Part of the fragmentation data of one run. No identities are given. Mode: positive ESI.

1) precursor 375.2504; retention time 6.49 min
375.2513[100] 279.1935[29] 373.2321[16] 159.0539[9] 337.8868[9] 133.0996[9] 151.0568[8] 275.1228[8] 135.1187[8] 313.1883[8] 335.1739[8] 174.1375[7] 231.1464[7] 163.0751[7] 149.8849[7] 115.0347[7] 181.0841[7] 207.0609[7] 213.0929[7] 227.0750[7] 248.1878[7] 253.1889[7] 175.1449[7] 152.0538[6] 208.9900[6] 280.2070[6] 327.2379[6] 329.1741[6]

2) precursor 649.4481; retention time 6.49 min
649.4471[100] 187.1169[11] 294.3576[10] 279.1919[10] 326.1299[10] 350.1460[10] 339.1978[9] 263.1566[9] 315.1927[9] 427.6919[9] 178.0888[8] 243.1404[8] 339.2528[8] 181.1189[8] 346.1982[8] 292.1150[8] 536.5125[8] 270.8806[8] 321.1600[8] 327.1587[8] 636.3663[8] 292.1933[7] 353.2365[7] 563.0789[7] 574.6188[7] 223.0471[7] 287.1258[7] 295.1060[7]

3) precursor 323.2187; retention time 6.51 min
323.2207[100] 197.0782[17] 307.2499[13] 321.1990[12] 189.0987[12] 216.1310[11] 239.1287[11] 263.0726[10] 159.9336[10] 183.0795[10] 285.2621[10] 300.9125[9] 320.2265[9] 187.0678[9] 191.1459[9] 255.1307[9] 184.1259[9] 189.0439[8] 234.1352[8] 198.0788[8] 155.8546[8] 230.1988[8] 105.0672[8] 175.1132[8] 227.8885[8] 281.1740[7] 239.9944[7] 135.1279[7]

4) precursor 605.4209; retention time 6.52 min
605.4215[100] 386.1548[11] 315.2011[11] 171.0910[10] 247.0947[10] 328.1710[9] 505.7916[9] 187.0733[9] 251.0808[9] 218.0842[8] 255.1403[8] 331.2175[8] 464.2731[8] 489.2552[8] 265.1589[8] 351.2007[8] 378.9259[8] 396.8862[7] 490.8534[7] 234.0225[7] 544.3550[7] 205.0154[7] 441.1362[7] 438.2190[7] 515.1404[7] 192.9360[7] 273.1488[7] 333.1982[7]

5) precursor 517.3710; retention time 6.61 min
517.3677[100] 205.1435[16] 417.2395[14] 498.4858[12] 136.9385[12] 327.1259[12] 419.1932[12] 229.0767[11] 376.2107[11] 408.3352[11] 130.0744[10] 186.9126[10] 196.1226[10] 193.0934[9] 158.1013[9] 143.0849[9] 319.2721[9] 514.2595[9] 167.1001[9] 199.1445[9] 481.8343[9] 330.1712[8] 430.2184[8] 487.7811[8] 239.0793[8] 383.2033[8] 427.8356[8] 307.9618[8]

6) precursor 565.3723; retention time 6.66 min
565.3703[100] 226.9551[22] 198.1068[14] 199.0913[14] 270.2062[12] 514.0524[12] 339.2161[11] 346.0279[11] 563.3016[11] 343.1535[11] 518.2576[11] 313.1848[10] 288.9194[10] 226.9761[10] 169.0121[10] 259.1009[10] 271.1198[10] 362.9308[10] 270.3338[9] 285.2335[9] 358.9906[9] 211.0668[9] 167.0668[8] 392.2212[8] 504.7492[8] 510.4801[8] 285.1865[8] 425.2268[8]

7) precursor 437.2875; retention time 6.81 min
437.2851[100] 309.2003[16] 140.0443[14] 434.2874[13] 308.1891[10] 226.7600[9] 418.3338[9] 307.1849[8] 368.2429[8] 235.1411[8] 362.6916[8] 367.2498[8] 116.9832[8] 171.0831[8] 208.1017[8] 213.1598[8] 362.1725[8] 392.1853[7] 136.0804[7] 152.9535[7] 227.0568[7] 354.1383[7] 181.0625[7] 244.8875[7] 287.0580[7] 340.0704[7] 171.1065[7] 257.0575[7]

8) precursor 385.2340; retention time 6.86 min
385.2340[100] 383.2186[29] 382.2685[9] 383.2769[7] 149.0988[5] 295.1980[4] 359.2656[4] 338.6918[4] 373.1749[4] 291.0510[4] 89.0189[4] 243.1712[4] 158.9258[4] 317.2105[4] 145.1013[4] 178.0621[4] 205.1150[4] 127.0751[4] 144.1033[4] 184.0070[4] 273.0237[4] 375.2000[4] 100.0745[4] 195.1372[4] 218.0928[4] 249.1405[4] 177.0172[3] 279.0618[3]

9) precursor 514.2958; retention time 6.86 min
432.2193[100] 514.2974[33] 433.2237[29] 269.1907[12] 270.1995[11] 188.1036[10] 434.2148[10] 329.1544[9] 207.1379[9] 244.1095[8] 338.7028[8] 145.1013[8] 385.2086[8] 291.8665[8] 304.3122[7] 328.2032[7] 329.1919[7] 368.2582[7] 436.2793[7] 203.0621[7] 335.6985[7] 366.2367[7] 122.0594[6] 317.2057[6] 351.1341[6] 367.7047[6] 511.3074[6] 156.8276[6]

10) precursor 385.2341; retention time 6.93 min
385.2352[100] 383.2213[50] 319.2249[5] 383.2757[4] 341.2092[3] 343.2269[3] 299.1161[2] 264.0740[2] 161.1364[2] 213.0955[2] 151.0616[2] 367.2429[2] 313.1683[2] 254.1269[2] 321.1704[2] 353.1688[2] 167.8857[2] 287.2132[2] 298.7754[2] 382.2610[2] 207.1037[2] 252.1098[2] 159.1190[2] 356.6973[2] 383.3144[2] 99.0576[2] 338.9519[2] 180.0729[2]

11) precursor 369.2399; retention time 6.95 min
369.2399[100] 367.2457[11] 265.1421[10] 140.0437[3] 319.2346[3] 266.1432[2] 349.2306[2] 193.1217[2] 235.1320[2] 337.2100[2] 172.0337[2] 233.1159[2] 63.0173[2] 253.1427[2] 247.1790[2] 275.1985[2] 323.7903[2] 207.0952[1] 232.0869[1] 108.0937[1] 245.1087[1] 126.0250[1] 325.1158[1] 331.9059[1] 367.1706[1] 315.1389[1] 342.3352[1] 194.0322[1]

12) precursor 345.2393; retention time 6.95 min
345.2394[100] 259.1269[12] 343.2276[11] 329.2015[11] 305.0106[9] 225.2699[8] 149.1328[8] 163.1491[8] 199.0827[8] 306.1726[8] 207.1095[8] 270.3238[8] 335.1518[8] 53.9800[8] 111.0983[8] 261.7666[8] 306.2771[8] 195.8942[7] 329.2497[7] 119.0872[7] 155.0778[7] 144.9288[7] 200.1626[7] 289.2711[7] 91.0510[7] 243.1756[7] 197.0100[7] 275.1589[7]

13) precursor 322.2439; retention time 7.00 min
322.2422[100] 320.2209[37] 123.1171[34] 274.1902[33] 223.1033[31] 184.1473[29] 119.0825[28] 141.0731[28] 221.1123[27] 235.1319[27] 163.1156[27] 184.1230[27] 259.1198[26] 242.2998[26] 150.1017[25] 185.1356[25] 251.0522[24] 129.0707[24] 151.0811[24] 192.1101[24] 275.2018[24] 280.9101[24] 136.1291[23] 211.1129[23] 246.1411[23] 148.9845[23] 115.0730[22] 147.0787[22]

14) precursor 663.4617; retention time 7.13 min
345.2394[100] 663.4634[39] 341.2070[13] 317.2100[9] 346.2377[8] 369.2426[6] 275.1720[5] 345.2004[5] 315.1811[5] 337.2354[5] 349.2337[4] 319.1795[4] 423.2083[4] 450.1353[4] 569.6858[4] 137.0549[4] 378.1239[4] 158.9618[4] 343.1563[4] 367.1703[4] 332.2031[4] 341.2569[4] 351.1955[4] 328.1598[4] 411.2924[4] 528.8314[4] 133.0971[4] 219.0903[4]

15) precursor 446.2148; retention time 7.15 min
446.2171[100] 345.2387[11] 443.3340[9] 285.1223[7] 444.3354[7] 239.7877[6] 418.2158[5] 220.9355[5] 298.1531[5] 378.1435[5] 402.8598[5] 207.0894[5] 420.1596[4] 231.1418[4] 314.1256[4] 296.1289[4] 403.2554[4] 140.0537[4] 399.2148[4] 331.1593[4] 346.2609[4] 179.0674[4] 337.2273[4] 95.0830[4] 205.0466[4] 268.1781[4] 293.0953[4] 426.1288[4]

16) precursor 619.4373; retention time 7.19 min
619.4380[100] 175.0906[16] 361.2828[11] 397.2387[11] 503.1580[9] 349.1184[9] 167.0666[9] 349.1630[8] 376.4539[8] 415.2220[8] 284.3297[8] 316.3093[8] 319.2222[8] 208.0930[8] 537.3558[8] 363.1275[8] 489.9329[8] 616.5098[7] 153.0347[7] 182.1003[7] 366.1680[7] 385.2709[7] 280.1100[7] 293.1224[7] 369.2377[7] 435.2321[7] 437.3232[7] 486.8671[7]

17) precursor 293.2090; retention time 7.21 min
293.2088[100] 249.1881[12] 291.1963[11] 281.0734[10] 82.0277[9] 160.1314[9] 203.1764[9] 119.9466[8] 98.0695[7] 119.0883[7] 211.0289[7] 283.1360[7] 213.1593[6] 230.0988[6] 277.2127[6] 105.0691[6] 171.1126[6] 136.1198[6] 108.0543[6] 111.0415[6] 151.1136[6] 177.0224[6] 205.1234[6] 163.1460[6] 179.1845[6] 228.1078[6] 165.1247[6] 221.1632[5]

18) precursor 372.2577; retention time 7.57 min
372.2583[100] 370.2427[16] 316.2076[12] 185.1320[11] 335.9434[11] 296.2012[10] 176.1631[10] 283.1698[10] 315.1888[10] 201.1073[10] 283.0161[10] 105.0694[9] 263.1599[9] 310.2262[9] 312.1819[9] 183.0365[9] 213.1743[9] 307.1873[9] 294.1188[9] 303.1596[9] 193.0854[9] 162.9659[9] 151.0128[9] 229.1101[9] 115.0027[8] 219.0978[8] 275.1913[8] 330.6529[8]

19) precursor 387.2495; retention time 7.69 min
387.2490[100] 341.2085[60] 385.2355[55] 258.1591[39] 259.1339[36] 221.1172[36] 219.1010[33] 179.0677[31] 369.2371[23] 213.1199[21] 259.1691[21] 313.2066[19] 299.1929[19] 367.2631[18] 370.2416[17] 209.1152[17] 263.1628[17] 342.2141[16] 253.1516[15] 219.1303[15] 260.1698[15] 300.2066[15] 148.0845[15] 272.1001[15] 217.1214[14] 131.0873[14] 178.1025[13] 247.1319[13]

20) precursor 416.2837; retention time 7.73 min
416.2842[100] 247.0950[72] 248.0977[39] 167.0667[38] 211.0465[36] 249.1092[31] 205.0837[28] 201.2341[22] 207.0985[21] 343.7324[21] 400.2157[20] 137.1319[19] 295.1878[19] 274.1101[18] 223.1867[18] 253.1634[18] 279.0985[18] 385.2361[18] 166.0726[18] 285.1023[18] 315.1624[18] 336.3043[18] 413.8397[18] 228.1048[17] 256.9619[17] 228.1769[16] 261.1423[16] 388.6775[16]

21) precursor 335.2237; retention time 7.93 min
335.2209[100] 333.2333[15] 333.2675[11] 211.1157[11] 260.1588[9] 208.1849[8] 145.1074[8] 146.0619[8] 266.1772[8] 301.1884[8] 165.0251[8] 202.1017[8] 304.2147[8] 133.0994[7] 219.1433[7] 304.7128[7] 189.1203[7] 312.1145[7] 103.0328[7] 279.1714[7] 191.0302[7] 193.0519[7] 249.1573[7] 264.1516[7] 183.0318[7] 235.0617[7] 293.1835[7] 296.2213[7]

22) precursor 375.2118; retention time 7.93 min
307.2233[100] 308.2251[40] 373.1854[12] 309.2245[10] 366.2328[9] 292.1803[9] 352.7425[9] 160.1575[9] 164.0957[9] 298.2320[8] 291.1765[8] 275.0135[8] 167.1566[8] 170.1653[8] 220.1256[8] 272.1678[7] 283.1880[7] 289.6807[7] 233.0702[7] 274.1692[7] 313.1709[7] 353.2548[7] 357.2430[7] 257.1404[7] 263.1594[7] 251.0624[7] 373.2183[7] 177.1628[7]

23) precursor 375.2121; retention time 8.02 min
307.2261[100] 308.2266[27] 185.1344[11] 373.2680[9] 173.1406[8] 239.0638[8] 274.1494[8] 265.1456[7] 271.2014[7] 217.1180[7] 245.1210[7] 285.1654[7] 175.0840[7] 253.1933[7] 284.1988[7] 329.2495[7] 202.0734[7] 319.2400[7] 298.7960[7] 373.1831[7] 251.2036[7] 167.0885[6] 250.1574[6] 255.8813[6] 257.1404[6] 287.1861[6] 333.1671[6] 335.2209[6]

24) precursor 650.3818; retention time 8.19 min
307.2224[100] 650.3849[98] 369.2372[35] 432.2097[28] 308.2232[26] 363.2499[23] 235.1222[16] 369.2017[16] 365.2630[15] 269.1870[14] 219.1742[14] 647.4379[13] 263.1586[11] 367.2529[11] 336.2456[10] 433.2210[10] 648.4241[10] 364.2624[10] 647.5150[9] 153.0593[9] 332.9835[9] 109.1017[9] 193.0574[9] 220.1757[8] 255.1749[8] 283.1543[8] 302.7150[8] 227.9393[8]

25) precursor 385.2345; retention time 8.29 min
385.2357[100] 307.2223[47] 221.1116[20] 180.0742[18] 303.2001[13] 179.0652[11] 261.1487[10] 308.2333[10] 326.8961[9] 239.0976[9] 333.2733[9] 187.1524[8] 369.1951[8] 139.0734[8] 279.1287[8] 147.1176[8] 206.0970[8] 247.1261[8] 218.9729[7] 288.1588[7] 307.2815[7] 152.0811[7] 194.0796[7] 364.7152[7] 148.0751[7] 223.9667[7] 260.2075[7] 281.1675[7]

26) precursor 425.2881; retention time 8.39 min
425.2857[100] 369.2014[11] 383.0439[8] 259.0880[8] 285.1009[8] 352.1301[8] 423.1924[8] 343.1903[8] 357.2391[7] 196.0838[7] 313.1741[7] 267.1331[7] 281.1873[7] 285.9566[7] 403.2877[7] 153.9892[7] 241.0964[6] 289.9216[6] 335.1979[6] 410.2264[6] 288.9212[6] 313.1248[6] 331.1451[6] 145.1014[6] 157.0321[6] 259.1105[6] 401.2287[6] 150.0238[6]

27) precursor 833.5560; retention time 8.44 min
833.5605[100] 329.1812[8] 268.1033[8] 291.1802[7] 829.5956[7] 495.5620[6] 135.0839[6] 169.0250[6] 282.8953[6] 469.2826[6] 163.0776[6] 195.0801[6] 467.1508[6] 483.2818[6] 154.0485[6] 634.3643[6] 494.5721[6] 611.3422[6] 242.9293[5] 334.1252[5] 385.2166[5] 428.2641[5] 229.0979[5] 321.2491[5] 365.2537[5] 587.3796[5] 724.8128[5] 298.2048[5]

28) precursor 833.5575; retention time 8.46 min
833.5583[100] 553.2341[7] 831.4980[6] 234.1139[5] 457.1900[5] 226.9448[5] 721.1899[4] 638.7936[4] 48.9957[4] 211.0726[4] 362.9194[4] 186.1652[4] 193.0217[4] 205.0895[4] 419.8907[4] 353.2368[4] 427.1842[4] 494.5673[4] 375.2389[4] 395.8876[4] 553.9865[4] 631.3953[4] 549.3305[4] 273.1061[4] 457.7221[4] 465.1999[4] 610.7667[4] 158.9610[3]

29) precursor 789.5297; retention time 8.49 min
789.5292[100] 275.1593[11] 581.2844[11] 785.4471[10] 175.1502[10] 324.1382[9] 287.1091[8] 350.8878[8] 387.2366[8] 283.1233[8] 181.0842[8] 259.1363[8] 131.0935[8] 233.1193[8] 100.0766[7] 299.1889[7] 343.2328[7] 622.8181[7] 173.2064[7] 175.0712[7] 365.1944[7] 786.8514[7] 787.4484[7] 121.0984[7] 149.1233[7] 235.1384[7] 330.0560[7] 356.2620[7]

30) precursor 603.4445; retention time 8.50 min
307.2255[100] 603.4399[26] 321.2411[21] 308.2268[16] 322.2363[10] 319.2206[9] 218.8433[6] 430.9666[6] 567.3710[6] 258.2879[6] 361.1397[6] 569.8723[6] 211.1364[6] 388.2504[5] 427.2148[5] 536.3331[5] 495.2213[5] 264.1650[5] 406.1950[5] 470.9877[5] 601.2814[5] 140.0468[5] 265.2012[5] 586.4158[5] 416.2162[5] 430.9005[5] 569.3497[5] 584.1623[5]

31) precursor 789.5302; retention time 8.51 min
789.5346[100] 385.2316[5] 787.4633[5] 359.2166[4] 407.2063[4] 785.5699[4] 91.0549[4] 238.0866[3] 345.1733[3] 719.2299[3] 378.2600[3] 361.2345[3] 317.1706[3] 415.2092[3] 491.2164[3] 534.3389[3] 590.6694[3] 301.1750[3] 272.1302[3] 371.2521[3] 507.2700[3] 671.4095[3] 129.0731[3] 298.1637[3] 313.1743[3] 323.1069[3] 171.0781[3] 568.6848[3]

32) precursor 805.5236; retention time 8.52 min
805.5273[100] 258.1151[9] 290.1047[8] 801.4396[8] 447.1949[8] 617.3116[7] 432.2069[7] 385.3457[7] 431.2805[7] 598.7168[7] 342.1772[7] 437.2323[7] 301.9216[7] 415.2870[7] 462.8420[7] 549.3400[7] 153.0962[7] 223.1363[7] 261.1128[7] 301.1336[7] 415.2137[7] 416.9514[7] 362.2221[6] 408.9151[6] 229.0318[6] 247.1730[6] 262.1792[6] 312.1537[6]

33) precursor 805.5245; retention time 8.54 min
805.5241[100] 365.2664[10] 415.2867[10] 153.0546[8] 521.2569[7] 609.8177[7] 450.8413[7] 263.1501[7] 305.2576[7] 311.1802[7] 414.2796[7] 443.2272[6] 251.0998[6] 262.9305[6] 366.9115[6] 372.2607[6] 149.1378[6] 270.0819[6] 605.3287[6] 201.0592[6] 363.1469[6] 181.0944[6] 185.1672[6] 376.2072[6] 373.2251[6] 801.4731[6] 803.3449[6] 165.1301[6]

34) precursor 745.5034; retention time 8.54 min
745.5040[100] 709.3750[15] 249.1395[7] 379.2786[7] 263.1613[7] 743.4109[7] 710.3931[6] 741.4636[6] 376.1995[6] 107.9759[6] 340.1845[6] 387.2444[6] 173.1329[5] 243.1838[5] 315.0861[5] 327.2018[5] 425.2709[5] 589.4074[5] 336.2278[5] 355.2293[5] 515.1946[5] 179.0942[5] 271.1689[5] 457.3389[5] 299.2024[5] 343.1424[5] 356.2354[5] 439.2362[5]

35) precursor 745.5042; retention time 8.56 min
745.5101[100] 709.3767[10] 385.2386[5] 288.9285[5] 310.0682[5] 249.1670[5] 195.1234[5] 365.2625[5] 609.3115[5] 245.1556[5] 673.4738[5] 293.1841[5] 330.9024[5] 498.8995[5] 241.1922[5] 575.3632[4] 593.2745[4] 214.1517[4] 261.1199[4] 160.1250[4] 221.1102[4] 336.2278[4] 497.2294[4] 653.2819[4] 742.4625[4] 256.9620[4] 397.2193[4] 742.3862[4]

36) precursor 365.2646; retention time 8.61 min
365.2699[100] 235.1313[65] 347.2534[24] 149.0940[15] 263.1621[15] 206.1312[13] 180.1105[13] 262.1566[11] 343.1768[11] 236.1382[10] 226.9500[10] 363.1820[10] 265.1946[9] 344.1882[9] 363.2455[9] 143.0969[8] 261.2165[8] 177.1253[8] 291.1929[8] 205.0652[8] 149.1159[8] 269.1864[8] 303.2301[8] 304.2405[8] 96.9397[7] 194.1284[7] 321.2706[7] 164.0806[7]

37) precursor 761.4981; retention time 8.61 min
761.5003[100] 415.2168[16] 322.2142[10] 174.0892[7] 354.2345[5] 249.1520[4] 416.2223[4] 757.5193[4] 109.0956[4] 241.1428[4] 721.4145[4] 759.4476[4] 325.0668[4] 350.8950[4] 398.2991[4] 239.1565[3] 358.1652[3] 673.3737[3] 274.1333[3] 283.1030[3] 543.3525[3] 731.3920[3] 337.1335[3] 263.1294[3] 439.2112[3] 441.1237[3] 465.3030[3] 609.9062[3]

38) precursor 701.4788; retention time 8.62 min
701.4836[100] 307.2221[17] 415.2761[16] 249.1451[14] 308.2299[13] 109.1039[12] 659.2853[11] 333.1983[11] 235.0933[9] 273.1818[9] 159.1016[8] 603.3423[8] 699.8631[8] 196.1814[8] 362.9725[8] 677.3119[8] 392.2291[8] 455.2897[8] 309.2417[7] 698.4001[7] 237.1201[7] 304.1250[7] 243.1342[7] 505.9170[7] 563.4662[7] 690.4123[7] 246.1554[7] 281.0939[7]

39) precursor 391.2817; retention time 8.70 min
391.2825[100] 303.1929[84] 262.1896[67] 263.1608[41] 373.2702[27] 374.2814[22] 304.1935[21] 222.1548[18] 175.1107[17] 263.1913[16] 191.1048[14] 135.0812[13] 275.1978[12] 179.0682[12] 294.1803[11] 264.1642[11] 302.1902[10] 389.2650[10] 275.7870[10] 291.1956[9] 313.1720[9] 331.6815[9] 188.1121[8] 239.1474[8] 261.1877[8] 373.3831[8] 139.0288[8] 299.1338[8]

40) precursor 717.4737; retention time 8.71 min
717.4749[100] 714.4838[8] 363.2175[8] 715.4821[7] 185.1490[7] 131.0867[7] 153.0916[7] 634.3449[6] 543.2693[6] 250.1610[6] 183.0312[6] 273.1951[6] 390.2341[6] 348.1911[6] 398.1841[6] 447.9009[6] 343.1942[6] 351.2298[5] 280.1205[5] 262.1181[5] 305.1848[5] 367.2550[5] 415.2625[5] 416.2275[5] 107.0844[5] 116.9834[5] 295.1711[5] 328.8566[5]

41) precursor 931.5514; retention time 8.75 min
931.5507[100] 379.2216[11] 226.9489[10] 297.1848[10] 235.1381[9] 531.2615[9] 313.1770[9] 363.1829[8] 929.5151[8] 229.1116[8] 362.9381[7] 138.8433[7] 559.3344[7] 187.1098[7] 364.2031[7] 800.4716[7] 312.1639[6] 109.0997[6] 148.0895[6] 387.1799[6] 413.2325[6] 928.6238[6] 261.1430[6] 295.1301[6] 388.2616[6] 891.4267[6] 213.1189[6] 357.2502[6]

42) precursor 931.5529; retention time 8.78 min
931.5535[100] 327.1958[10] 243.1370[9] 277.1433[8] 357.1974[8] 700.4152[7] 531.3096[7] 229.1186[7] 165.1332[7] 248.9375[7] 363.1913[7] 189.0903[6] 295.1315[6] 311.2032[6] 361.0823[6] 235.1105[6] 474.2970[6] 919.7074[6] 329.6686[6] 492.2264[6] 818.2831[6] 226.9514[6] 283.1094[6] 383.1915[6] 153.0766[6] 275.1400[6] 782.0059[6] 242.9198[5]

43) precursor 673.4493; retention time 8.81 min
673.4495[100] 307.2222[12] 671.3988[10] 671.4381[8] 312.1886[7] 388.2696[6] 121.1004[6] 313.1885[6] 455.2682[6] 281.1539[5] 88.9345[5] 391.2716[5] 259.1937[5] 342.2065[5] 358.1500[5] 390.2055[5] 216.9217[5] 373.2596[5] 388.1755[5] 511.2942[5] 519.1912[5] 596.3665[5] 299.1714[5] 364.2049[5] 398.1758[5] 412.2379[5] 303.2335[5] 332.1780[5]

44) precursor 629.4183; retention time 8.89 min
629.4248[100] 471.2914[7] 347.2470[7] 437.1447[7] 337.2833[6] 437.2778[6] 247.1697[6] 181.1965[5] 119.0764[5] 356.8893[5] 203.1842[5] 220.9356[5] 138.0191[5] 399.2210[5] 137.0993[5] 163.1157[5] 514.1650[5] 584.1954[5] 124.0510[5] 158.9635[5] 223.1371[5] 250.1482[5] 285.1628[5] 520.3484[5] 424.9139[5] 585.3891[5] 267.0907[5] 627.3580[5]

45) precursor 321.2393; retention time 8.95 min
321.2398[100] 319.2248[42] 181.1037[17] 259.2096[9] 217.2031[6] 203.1387[6] 123.0421[6] 129.0933[6] 252.9195[6] 319.1600[6] 163.1114[6] 310.2117[6] 319.1817[6] 299.2091[6] 179.1074[5] 221.1545[5] 257.0968[5] 278.0321[5] 223.1242[5] 242.1017[5] 304.2428[5] 277.2097[5] 121.0673[5] 133.1049[5] 261.1519[5] 278.1848[5] 287.1660[5] 177.1258[5]

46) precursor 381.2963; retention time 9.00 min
381.2988[100] 281.1839[7] 107.9676[7] 213.0812[7] 264.1130[7] 338.2160[6] 124.0532[6] 261.0909[6] 205.1607[6] 360.7877[6] 109.1052[6] 301.1507[6] 337.1855[6] 235.0833[6] 247.0946[6] 369.8069[6] 223.0886[6] 184.8856[6] 185.0805[6] 207.0952[6] 338.2672[6] 127.1135[6] 342.2691[6] 137.0620[5] 203.1416[5] 302.2189[5] 307.2270[5] 195.1039[5]

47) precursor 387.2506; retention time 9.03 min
387.2523[100] 307.2227[19] 385.3004[14] 385.2696[13] 308.2320[10] 309.2347[10] 180.0772[10] 219.0985[9] 385.2309[8] 205.0849[8] 384.3213[8] 291.1905[7] 319.2183[7] 243.1795[7] 365.7268[7] 292.1616[7] 359.7527[7] 177.0889[6] 330.2636[6] 235.0927[6] 249.1011[6] 181.0921[6] 99.0577[6] 284.1399[6] 124.0466[6] 182.0898[6] 142.0180[6] 375.7595[5]

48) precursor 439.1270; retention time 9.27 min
439.1296[100] 437.1300[58] 277.1771[22] 182.9420[8] 184.9403[5] 319.2216[5] 413.7066[4] 289.1260[4] 151.1499[3] 158.9626[3] 227.0122[3] 278.1826[3] 121.1010[3] 343.1759[3] 235.1284[3] 327.2633[3] 248.0219[3] 127.1112[3] 143.0899[3] 322.8532[3] 204.0250[3] 209.9321[3] 278.9326[3] 300.1261[3] 380.4000[3] 243.1377[3] 437.2325[3] 163.1057[3]

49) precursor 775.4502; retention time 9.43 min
775.4490[100] 366.2321[12] 417.2215[11] 432.1969[10] 433.2069[7] 173.0648[6] 156.0385[6] 401.2318[5] 258.1213[5] 255.1720[5] 262.1210[5] 360.2661[5] 427.2390[5] 772.4498[5] 369.1948[5] 300.1396[5] 469.2458[5] 193.0853[5] 244.1386[5] 367.2321[5] 363.9171[5] 494.5805[5] 197.1302[4] 253.1032[4] 435.2615[4] 494.3354[4] 332.1599[4] 149.0356[4]

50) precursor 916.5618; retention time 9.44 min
789.9860[100] 916.5603[93] 362.9268[91] 913.5442[90] 216.8631[77] 229.1204[75] 463.2486[70] 401.1759[62] 901.5399[62] 183.0364[59] 329.2065[59] 387.2584[59] 881.5307[59] 141.0921[58] 321.1385[58] 427.3296[58] 481.2867[56] 163.0801[54] 313.1740[54] 339.1903[54] 358.2328[54] 913.4774[54] 259.1296[53] 367.1745[53] 776.8499[53] 914.9639[53] 513.2402[52] 566.8870[52]

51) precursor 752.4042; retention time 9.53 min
709.3768[100] 711.3813[72] 710.3852[47] 712.3827[43] 693.3445[16] 749.5319[16] 359.2151[11] 229.1188[11] 167.0683[10] 670.3983[9] 750.5186[9] 655.3164[9] 694.3612[8] 275.2480[7] 226.9590[7] 293.1804[7] 713.3904[7] 233.0764[6] 345.2690[6] 101.0044[6] 227.1034[6] 261.1519[6] 347.1021[6] 749.9539[6] 220.0948[6] 438.2353[6] 235.1342[6] 187.1494[6]

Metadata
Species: Cyanobacteria
Mass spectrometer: maXis
Preparation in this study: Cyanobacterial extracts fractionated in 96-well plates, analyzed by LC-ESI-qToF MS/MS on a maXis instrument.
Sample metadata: method: LC-ESI-qToF MS/MS, maXis
Dataset: Cyanobacteria
